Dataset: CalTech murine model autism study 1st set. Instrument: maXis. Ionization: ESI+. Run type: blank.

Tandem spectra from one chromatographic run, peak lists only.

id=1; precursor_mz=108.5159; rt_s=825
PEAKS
* 77.0009 14.6
* 77.9980 68.7
* 81.9402 2.7
* 82.9959 7.1
* 86.0060 12.7
* 87.0035 100.0
* 88.9807 2.4
* 95.0105 8.5
* 96.0089 48.9
* 96.9975 2.7
* 97.9518 4.2
* 99.0115 3.7
* 99.9495 5.5
* 106.0081 2.5

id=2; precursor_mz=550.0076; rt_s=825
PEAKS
* 115.9579 24.6
* 117.9567 6.6
* 133.9705 20.5
* 184.9509 5.6
* 229.9225 8.3
* 434.9382 5.7
* 510.5103 6.2
* 526.5167 5.7
* 526.9926 100.0
* 527.4939 21.7
* 527.9913 6.1
* 538.5114 13.3
* 538.9857 5.3
* 545.9606 7.8

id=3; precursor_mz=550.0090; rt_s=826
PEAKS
* 113.9627 4.5
* 115.9589 29.3
* 133.9699 13.2
* 166.9407 3.9
* 229.9233 6.1
* 482.3680 3.8
* 517.9732 5.5
* 526.4993 5.7
* 526.9918 100.0
* 527.4915 29.7
* 527.9953 4.1
* 538.5009 9.8
* 538.5463 3.8
* 540.0093 5.1

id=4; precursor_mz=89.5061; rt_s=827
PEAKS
* 77.0015 2.1
* 77.9981 34.6
* 81.9989 1.3
* 82.9954 8.6
* 86.0056 5.1
* 87.0034 100.0
* 88.0049 2.4

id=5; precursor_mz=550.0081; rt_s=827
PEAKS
* 113.9634 6.7
* 115.9587 30.9
* 133.9676 7.3
* 229.9173 8.2
* 372.3603 4.4
* 374.3081 4.9
* 427.7222 4.5
* 470.9816 5.0
* 525.9977 10.9
* 526.9943 100.0
* 527.4919 30.2
* 527.9898 7.0
* 529.4932 5.1
* 538.5049 6.5

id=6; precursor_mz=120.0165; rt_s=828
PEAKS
* 88.9508 15.6
* 89.0215 4.9
* 97.9526 6.0
* 99.0084 7.7
* 101.0047 3.2
* 107.9464 6.0
* 108.0145 100.0
* 109.0301 4.0
* 110.0104 4.7
* 111.9662 7.6
* 112.9770 11.2
* 113.9615 17.2
* 117.0133 3.7
* 118.0109 5.8

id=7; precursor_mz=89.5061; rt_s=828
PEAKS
* 77.0004 2.6
* 77.9982 34.0
* 82.9954 8.8
* 86.0060 8.3
* 87.0031 100.0

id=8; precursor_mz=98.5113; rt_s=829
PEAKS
* 77.0003 1.9
* 77.9973 43.4
* 78.9968 2.6
* 82.9956 6.9
* 86.0040 12.6
* 86.9217 3.5
* 87.0031 100.0
* 88.0022 5.3
* 88.9152 3.0
* 89.0063 2.3
* 90.9483 6.2
* 92.0006 2.3
* 96.0093 23.2
* 97.0052 10.9

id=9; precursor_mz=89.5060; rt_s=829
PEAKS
* 77.0009 2.8
* 77.9980 33.4
* 82.9957 5.6
* 86.0054 10.6
* 87.0033 100.0

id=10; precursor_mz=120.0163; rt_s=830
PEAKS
* 94.9556 5.9
* 96.0067 8.8
* 99.0090 29.5
* 108.0143 100.0
* 109.0054 22.9
* 109.0357 11.0
* 111.9675 12.0
* 112.8743 8.1
* 112.9613 6.6
* 112.9786 32.7
* 113.0234 7.3
* 113.9617 16.8
* 115.9400 7.8
* 115.9530 5.9

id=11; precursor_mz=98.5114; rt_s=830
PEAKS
* 77.9996 27.0
* 79.9928 2.7
* 81.9871 2.3
* 82.9962 8.4
* 86.0068 9.1
* 86.9385 2.3
* 87.0025 100.0
* 88.0023 2.1
* 90.0048 2.4
* 90.9473 2.7
* 96.0080 29.8
* 96.9996 2.4

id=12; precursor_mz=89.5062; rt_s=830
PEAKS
* 77.0003 3.3
* 77.9986 29.8
* 82.9965 6.6
* 86.0045 4.7
* 87.0035 100.0

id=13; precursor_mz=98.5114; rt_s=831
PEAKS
* 77.0007 6.6
* 77.9982 21.7
* 78.9999 2.4
* 82.9970 14.5
* 84.9459 2.5
* 86.0065 4.0
* 86.9823 4.0
* 87.0035 100.0
* 88.0018 2.6
* 88.9913 2.4
* 90.9449 2.8
* 95.0058 2.4
* 96.0087 37.6
* 97.0079 9.8

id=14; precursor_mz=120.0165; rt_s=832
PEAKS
* 78.9285 6.5
* 89.9631 7.4
* 90.9067 6.7
* 92.9010 6.1
* 96.0057 6.3
* 97.9510 11.5
* 108.0135 100.0
* 109.0095 11.7
* 111.9673 26.1
* 112.9768 24.3
* 113.9625 19.3
* 114.9646 6.1
* 117.0177 14.8
* 118.0151 6.7

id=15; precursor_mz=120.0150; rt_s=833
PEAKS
* 81.0710 4.4
* 87.0026 9.5
* 89.9642 6.4
* 96.0089 4.4
* 97.0143 5.6
* 99.0097 12.2
* 108.0131 100.0
* 109.0144 9.4
* 111.9660 17.7
* 112.9777 4.8
* 113.9630 25.0
* 117.0159 9.8
* 118.0088 8.6
* 118.0237 6.3

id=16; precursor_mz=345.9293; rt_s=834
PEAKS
* 204.8887 49.8
* 215.8776 26.7
* 222.8939 32.3
* 230.8831 27.2
* 232.8809 46.5
* 250.8897 100.0
* 263.9014 23.5
* 268.9073 29.5
* 278.8963 37.3
* 304.8949 30.9
* 321.9242 30.9
* 322.9138 78.8
* 323.9213 25.8
* 325.8828 27.2

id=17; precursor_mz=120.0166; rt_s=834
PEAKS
* 87.0035 8.7
* 89.0165 9.8
* 89.9639 8.5
* 90.9460 6.6
* 97.9529 24.0
* 99.0080 14.8
* 107.9457 6.6
* 108.0144 100.0
* 109.0170 5.7
* 110.0193 11.7
* 111.9698 13.7
* 112.9802 22.9
* 113.9615 25.7
* 118.0143 6.8

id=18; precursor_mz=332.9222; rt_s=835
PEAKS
* 176.9751 26.4
* 204.8870 28.1
* 218.8682 58.4
* 222.8963 27.7
* 245.8901 25.1
* 254.8875 51.1
* 263.8987 28.1
* 268.9019 24.2
* 281.9121 45.9
* 291.8808 32.5
* 291.9700 24.7
* 308.9023 61.5
* 309.9049 100.0
* 310.8959 35.1

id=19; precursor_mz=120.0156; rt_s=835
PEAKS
* 89.9618 2.9
* 90.9011 3.6
* 99.0099 16.8
* 107.0165 4.4
* 107.9476 4.3
* 108.0140 100.0
* 109.0084 3.8
* 111.9661 8.1
* 112.9773 14.9
* 113.9630 17.8
* 114.9827 4.2
* 116.9727 4.2
* 117.0029 3.5
* 118.0168 4.3

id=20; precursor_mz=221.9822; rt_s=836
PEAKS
* 95.9725 19.8
* 98.9762 15.1
* 113.9576 16.4
* 116.9718 16.4
* 139.9625 34.4
* 141.9582 100.0
* 157.9715 19.8
* 158.0140 24.4
* 159.9704 95.8
* 162.0018 12.2
* 163.0421 12.2
* 169.9412 18.1
* 174.9868 32.3
* 182.9834 24.8

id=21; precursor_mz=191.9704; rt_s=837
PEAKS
* 107.0874 15.1
* 131.9743 19.9
* 132.9590 37.2
* 142.9520 48.0
* 149.9828 15.6
* 150.9333 35.5
* 155.9787 33.8
* 164.9832 35.9
* 168.9470 45.0
* 172.9856 18.2
* 173.9616 100.0
* 173.9846 29.9
* 185.9823 45.0
* 191.9692 58.4

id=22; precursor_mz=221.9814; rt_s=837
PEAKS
* 97.9690 25.4
* 139.9628 27.1
* 140.0103 13.9
* 141.9581 100.0
* 150.1402 13.9
* 157.9770 13.2
* 159.9704 52.1
* 160.9655 19.6
* 180.9874 15.0
* 182.9820 31.8
* 193.0008 14.3
* 199.9114 15.0
* 199.9967 11.4
* 200.9436 11.4

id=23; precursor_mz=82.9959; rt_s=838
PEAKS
* 76.9195 12.9
* 76.9925 14.9
* 77.0521 17.8
* 77.9991 100.0

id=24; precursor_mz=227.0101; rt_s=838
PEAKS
* 84.9585 26.4
* 98.9755 32.3
* 113.9633 87.6
* 125.9838 16.9
* 140.0017 58.3
* 141.9818 15.6
* 143.9571 30.3
* 145.9324 17.9
* 157.9906 40.1
* 158.0117 76.9
* 158.9947 16.6
* 185.9855 100.0
* 186.9590 22.2
* 204.0137 17.6

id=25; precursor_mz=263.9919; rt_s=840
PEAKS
* 131.9480 17.7
* 132.9580 22.2
* 149.9669 16.3
* 157.9661 24.9
* 175.9770 16.7
* 183.0207 21.3
* 183.9929 16.3
* 193.9871 41.2
* 194.9928 17.7
* 202.9886 17.2
* 203.9692 53.9
* 205.0149 17.7
* 221.9781 100.0
* 222.9780 16.7

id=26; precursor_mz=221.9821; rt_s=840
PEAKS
* 97.9676 41.9
* 119.0503 10.3
* 120.0808 11.8
* 138.9591 11.8
* 141.9585 100.0
* 148.9545 10.3
* 157.9736 21.7
* 159.9691 20.6
* 161.9663 10.3
* 175.9736 15.4
* 177.9783 10.3
* 180.9714 15.4
* 182.9884 24.3
* 200.9832 10.3

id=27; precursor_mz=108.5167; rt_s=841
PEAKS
* 77.0005 12.8
* 77.9984 38.0
* 81.9988 2.3
* 82.9960 10.8
* 86.0063 16.0
* 87.0035 100.0
* 95.0113 3.7
* 96.0090 26.9
* 96.9991 3.1
* 97.0137 2.3
* 97.9512 3.9
* 98.0136 5.7
* 99.9237 1.8
* 99.9475 10.2

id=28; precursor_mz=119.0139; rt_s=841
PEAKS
* 74.9531 13.0
* 85.0052 18.2
* 94.9467 18.2
* 108.0125 100.0
* 109.9414 13.0
* 111.9664 12.3
* 113.9640 22.1

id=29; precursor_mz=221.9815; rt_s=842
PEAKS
* 97.9656 13.6
* 116.9687 9.3
* 131.9700 7.8
* 137.9620 10.8
* 139.9642 23.7
* 141.9565 100.0
* 146.9579 7.8
* 153.9812 8.8
* 155.9704 7.8
* 157.9758 14.9
* 159.9676 47.4
* 182.9844 14.9
* 193.0010 14.4
* 220.1402 8.1

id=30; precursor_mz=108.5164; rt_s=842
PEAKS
* 77.0004 10.2
* 77.9984 45.3
* 82.9953 23.3
* 86.0050 25.2
* 87.0034 100.0
* 90.9437 3.6
* 90.9876 2.4
* 96.0082 18.9
* 96.9992 6.0
* 97.9517 4.2
* 98.0119 6.5
* 99.9468 9.0
* 100.0023 2.5
* 106.0097 3.4

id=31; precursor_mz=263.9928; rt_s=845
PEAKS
* 93.9724 14.1
* 132.9597 28.2
* 150.9651 19.3
* 159.9854 15.0
* 173.9678 18.8
* 175.9745 100.0
* 176.9794 22.1
* 192.9285 16.0
* 193.9831 16.9
* 203.9689 54.9
* 209.9722 14.6
* 218.0112 17.4
* 221.9843 54.0
* 262.1328 16.4

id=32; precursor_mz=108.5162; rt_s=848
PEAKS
* 76.0010 5.0
* 77.0198 5.9
* 77.9971 33.5
* 86.0071 24.5
* 87.0031 100.0
* 88.9497 3.3
* 90.0047 5.0
* 96.0090 36.8
* 97.9507 7.1
* 98.0172 3.9
* 98.9473 2.9
* 99.0030 5.0
* 99.9495 4.2
* 100.0209 2.3

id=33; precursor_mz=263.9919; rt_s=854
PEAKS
* 132.9687 19.6
* 149.9609 23.3
* 157.9635 44.1
* 159.9817 14.4
* 167.9678 14.1
* 175.9767 100.0
* 176.9798 23.0
* 191.9781 15.6
* 193.9796 20.7
* 203.9681 70.8
* 204.9719 14.1
* 221.9825 91.5
* 222.9877 18.5
* 236.0044 15.6

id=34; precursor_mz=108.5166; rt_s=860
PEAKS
* 77.9967 46.5
* 82.9970 14.6
* 87.0024 100.0
* 90.9031 20.2
* 96.0053 14.1
* 97.0972 5.2
* 99.0114 13.6

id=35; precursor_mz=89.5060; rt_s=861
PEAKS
* 77.0016 6.2
* 77.9984 51.5
* 82.9941 4.8
* 86.0044 14.4
* 87.0038 100.0

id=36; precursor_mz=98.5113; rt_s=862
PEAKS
* 87.0026 22.7
* 89.5070 49.5
* 96.5094 19.6
* 98.5101 100.0

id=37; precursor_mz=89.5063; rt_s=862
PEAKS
* 77.9975 44.4
* 82.9969 11.3
* 86.0065 19.2
* 87.0036 100.0
* 88.0028 20.3

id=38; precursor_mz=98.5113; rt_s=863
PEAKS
* 74.9342 24.4
* 77.9983 66.7
* 87.0032 100.0
* 90.9462 100.0
* 97.0103 46.6

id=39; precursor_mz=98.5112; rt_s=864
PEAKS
* 77.9985 26.5
* 80.9494 12.7
* 82.9957 28.4
* 86.0054 37.2
* 87.0041 100.0
* 90.0080 34.3
* 96.0088 67.6
* 96.0908 10.8

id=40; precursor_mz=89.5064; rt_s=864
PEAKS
* 77.9990 26.8
* 82.9927 12.6
* 86.0040 6.9
* 87.0033 100.0
* 88.0025 11.5

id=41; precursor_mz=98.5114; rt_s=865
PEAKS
* 77.9980 47.5
* 87.0030 100.0
* 88.0224 75.0
* 90.9880 92.5
* 96.0087 67.5
* 97.0089 47.5

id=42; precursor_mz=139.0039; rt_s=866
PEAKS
* 90.9213 10.6
* 98.9752 100.0
* 99.9448 13.7
* 115.9671 11.5
* 116.9810 11.5
* 118.9119 13.2
* 124.9630 10.6
* 125.9621 17.2
* 126.9705 34.8
* 127.0274 10.1
* 127.9724 15.4
* 133.0213 16.7
* 134.9939 11.0
* 139.0058 31.7

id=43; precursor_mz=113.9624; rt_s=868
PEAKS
* 90.0023 5.9
* 90.9462 18.1
* 95.0097 6.5
* 100.9418 5.7
* 113.9625 100.0

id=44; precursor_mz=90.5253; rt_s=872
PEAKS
* 77.9977 9.5
* 79.0179 14.1
* 79.0839 9.9
* 87.0034 100.0
* 88.0038 11.0
* 88.0201 10.3

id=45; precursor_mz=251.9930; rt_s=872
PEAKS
* 130.9576 11.9
* 131.0029 8.7
* 132.9597 11.2
* 164.9848 8.0
* 167.9205 10.1
* 168.9202 22.0
* 168.9870 8.4
* 185.9292 17.5
* 188.9272 9.1
* 189.9740 8.4
* 209.9796 8.7
* 210.9311 15.0
* 212.9910 11.5
* 227.9377 100.0

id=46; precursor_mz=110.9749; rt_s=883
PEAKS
* 87.0046 100.0
* 88.0063 30.3
* 90.0059 11.9
* 94.0824 14.7
* 97.0072 31.2
* 99.0089 26.6
* 108.0175 24.8
* 110.9738 24.8

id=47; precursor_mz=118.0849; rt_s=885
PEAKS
* 98.0096 7.4
* 98.9762 6.8
* 100.9412 7.4
* 113.0054 6.8
* 118.0859 100.0

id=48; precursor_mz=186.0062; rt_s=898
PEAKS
* 98.9755 100.0
* 102.0933 22.0
* 102.9661 25.2
* 111.0857 22.9
* 117.9783 23.4
* 119.0244 22.4
* 120.0199 24.8
* 127.9747 19.6
* 134.9943 18.7
* 145.0111 86.9
* 146.0174 19.2
* 163.0175 52.8
* 164.0228 23.4
* 168.9815 22.4

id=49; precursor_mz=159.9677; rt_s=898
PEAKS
* 80.9443 9.3
* 94.0036 8.0
* 98.9749 100.0
* 100.9761 5.9
* 104.9937 4.8
* 107.0729 5.7
* 116.9846 32.7
* 132.9530 10.1
* 141.9554 4.8
* 142.9516 5.0
* 153.0073 5.3
* 153.9613 6.0
* 154.9184 6.6
* 157.9707 6.4

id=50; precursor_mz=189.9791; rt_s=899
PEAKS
* 98.9742 100.0
* 100.9911 31.7
* 116.9857 39.0
* 128.9836 20.0
* 131.9501 24.9
* 132.9571 66.4
* 142.9624 33.2
* 144.9797 27.3
* 150.9645 21.0
* 162.9688 34.6
* 165.0047 46.8
* 169.9217 20.5
* 173.9577 20.5
* 183.0184 28.3

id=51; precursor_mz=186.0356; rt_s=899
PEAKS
* 84.9557 9.6
* 98.9735 100.0
* 102.9648 11.2
* 102.9932 17.6
* 116.9856 24.0
* 117.9791 20.4
* 121.0104 9.9
* 127.9528 9.6
* 143.9572 12.8
* 144.0301 10.2
* 145.0050 16.6
* 145.9563 10.2
* 163.0185 19.2
* 169.1156 9.9

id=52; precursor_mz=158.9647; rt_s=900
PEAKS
* 89.0108 10.7
* 97.9671 7.6
* 98.9745 100.0
* 101.9598 6.2
* 112.9881 7.4
* 116.9806 32.2
* 117.9598 6.9
* 119.9682 6.7
* 131.9882 8.3
* 133.9563 19.7
* 134.9592 11.3
* 134.9941 8.8
* 141.0534 8.6
* 142.9527 12.7

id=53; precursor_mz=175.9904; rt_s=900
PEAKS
* 90.9474 28.2
* 98.9740 92.5
* 111.9833 65.5
* 118.9429 15.3
* 128.9870 16.8
* 132.9576 100.0
* 135.0011 18.6
* 142.9546 35.1
* 150.9659 55.9
* 155.9731 77.8
* 156.9798 14.1
* 157.9697 15.0
* 173.9823 30.9
* 175.9888 19.8

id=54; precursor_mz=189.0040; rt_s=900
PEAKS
* 84.9593 14.4
* 98.9755 100.0
* 102.9671 14.9
* 116.9866 19.6
* 130.9985 11.4
* 132.9586 35.3
* 133.9738 13.6
* 142.9999 17.4
* 150.9339 10.1
* 152.0923 9.5
* 161.0120 10.6
* 163.9776 13.3
* 165.0063 11.1
* 179.9156 11.4

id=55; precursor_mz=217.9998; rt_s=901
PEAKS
* 90.9463 22.2
* 98.9763 100.0
* 111.9857 14.1
* 116.9824 21.9
* 132.9578 54.8
* 142.9547 28.4
* 143.9544 13.5
* 146.9918 16.9
* 150.9645 26.4
* 155.9729 60.4
* 173.9833 36.8
* 174.9720 47.2
* 177.0090 17.4
* 192.9828 13.5

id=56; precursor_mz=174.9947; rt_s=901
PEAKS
* 90.9472 15.2
* 98.9754 25.6
* 100.9435 39.2
* 111.9851 20.7
* 116.9245 13.7
* 127.0235 9.7
* 128.9824 9.5
* 129.9940 14.1
* 131.9748 12.1
* 132.9584 100.0
* 142.9521 26.9
* 149.9632 21.1
* 150.9671 25.8
* 155.9729 71.1

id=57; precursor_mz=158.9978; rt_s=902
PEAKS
* 77.9410 6.4
* 90.9482 11.5
* 97.9665 8.3
* 98.9738 100.0
* 101.0537 5.9
* 112.9810 5.9
* 116.9720 14.0
* 118.9662 11.5
* 126.9681 9.3
* 131.9940 7.0
* 132.0768 5.5
* 134.9956 12.5
* 143.9487 5.5
* 151.9715 5.7
